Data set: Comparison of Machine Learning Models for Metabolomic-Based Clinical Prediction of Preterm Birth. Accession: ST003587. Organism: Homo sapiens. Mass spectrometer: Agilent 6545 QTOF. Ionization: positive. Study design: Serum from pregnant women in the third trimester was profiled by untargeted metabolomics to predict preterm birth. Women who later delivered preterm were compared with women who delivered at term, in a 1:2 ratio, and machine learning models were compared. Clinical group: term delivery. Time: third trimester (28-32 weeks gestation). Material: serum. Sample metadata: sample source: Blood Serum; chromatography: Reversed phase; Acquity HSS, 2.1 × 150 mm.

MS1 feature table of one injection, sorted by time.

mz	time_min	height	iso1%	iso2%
472.241	4.14	1.0e3	-	-
344.193	4.14	6.5e3	16	-
251.124	4.14	3.9e3	-	-
186.068	4.14	1.8e3	-	-
153.090	4.14	1.3e3	-	-
177.100	4.14	9.3e2	-	-
245.185	4.15	5.8e3	15	-
163.073	4.15	5.3e3	9	-
371.226	4.15	4.7e3	-	-
141.091	4.15	2.3e3	-	-
254.137	4.15	9.7e2	-	-
201.109	4.15	1.5e3	-	-
322.211	4.15	9.9e2	-	-
205.088	4.16	2.3e3	18	-
189.050	4.16	3.1e3	-	-
221.128	4.16	2.4e3	-	-
183.033	4.16	1.2e3	-	-
257.099	4.17	2.8e3	12	-
253.153	4.17	1.7e3	-	-
753.448	4.17	1.7e3	46	-
185.128	4.17	1.1e3	-	-
112.533	4.17	9.4e2	-	-
207.109	4.18	5.2e3	9	-
149.023	4.18	2.1e3	-	-
152.036	4.18	1.6e3	-	-
309.081	4.18	9.4e2	-	-
263.052	4.18	5.2e3	12	-
213.073	4.18	4.3e3	9	-
160.133	4.18	2.3e3	-	-
765.418	4.18	2.1e3	-	-
509.271	4.18	1.5e3	-	-
114.128	4.18	1.0e3	-	-
654.359	4.18	9.6e2	-	-
105.033	4.19	5.3e3	9	-
180.065	4.19	4.2e3	10	-
811.455	4.19	4.1e3	37	10
670.376	4.19	3.4e3	36	10
223.060	4.19	1.6e3	-	-
839.450	4.19	1.5e3	43	-
165.051	4.19	1.3e3	-	-
125.059	4.19	9.9e2	-	-
626.350	4.19	4.8e3	31	7
333.148	4.19	4.4e3	14	-
539.172	4.19	2.1e3	18	-
202.047	4.19	2.0e3	-	-
224.029	4.19	1.3e3	-	-
778.444	4.19	1.2e3	-	-
218.063	4.19	9.7e2	-	-
227.149	4.20	1.8e3	-	-
291.167	4.20	1.9e3	18	-
345.177	4.20	1.1e3	26	-
197.115	4.21	2.9e3	-	-
137.071	4.21	1.2e3	-	-
210.169	4.21	9.3e2	-	-
193.143	4.21	5.7e3	-	-
117.091	4.21	1.0e3	-	-
335.148	4.22	1.7e3	21	-
222.148	4.22	1.0e3	-	-
278.098	4.23	1.5e3	-	-
429.169	4.23	1.0e3	-	-
123.080	4.23	2.4e3	15	-
610.319	4.23	1.3e3	33	-
116.107	4.23	1.1e3	-	-
235.064	4.23	1.1e3	-	-
235.094	4.24	2.6e3	-	-
362.240	4.24	1.9e3	18	-
217.099	4.24	9.7e2	-	-
653.368	4.24	2.8e3	-	-
287.144	4.24	2.1e3	18	-
364.221	4.24	1.5e3	-	-
706.394	4.24	1.1e3	-	-
513.302	4.24	9.5e2	33	-
116.049	4.25	7.1e3	-	-
129.091	4.25	1.2e3	-	-
635.350	4.25	2.3e3	43	-
477.229	4.25	1.9e3	-	-
727.436	4.25	1.5e3	-	-
253.141	4.25	1.3e3	-	-
876.491	4.25	1.3e3	-	-
361.151	4.25	1.1e3	-	-
950.518	4.25	1.0e3	-	-
751.427	4.26	3.6e3	-	-
705.392	4.26	2.9e3	-	-
175.073	4.27	1.7e3	-	-
723.402	4.27	1.3e3	-	-
207.062	4.27	1.2e3	-	-
668.365	4.27	1.1e3	42	-
504.777	4.27	9.6e2	-	-
223.144	4.28	6.5e3	12	-
177.052	4.28	2.2e3	-	-
152.070	4.29	2.0e3	-	-
267.178	4.29	1.4e3	-	-
169.086	4.29	3.7e3	-	-
208.094	4.29	2.3e3	-	-
319.170	4.29	1.9e3	-	-
109.064	4.29	1.2e3	-	-
186.112	4.29	9.4e2	-	-
273.130	4.30	2.6e3	16	-
397.242	4.30	1.1e3	37	-
234.109	4.31	4.2e3	11	-
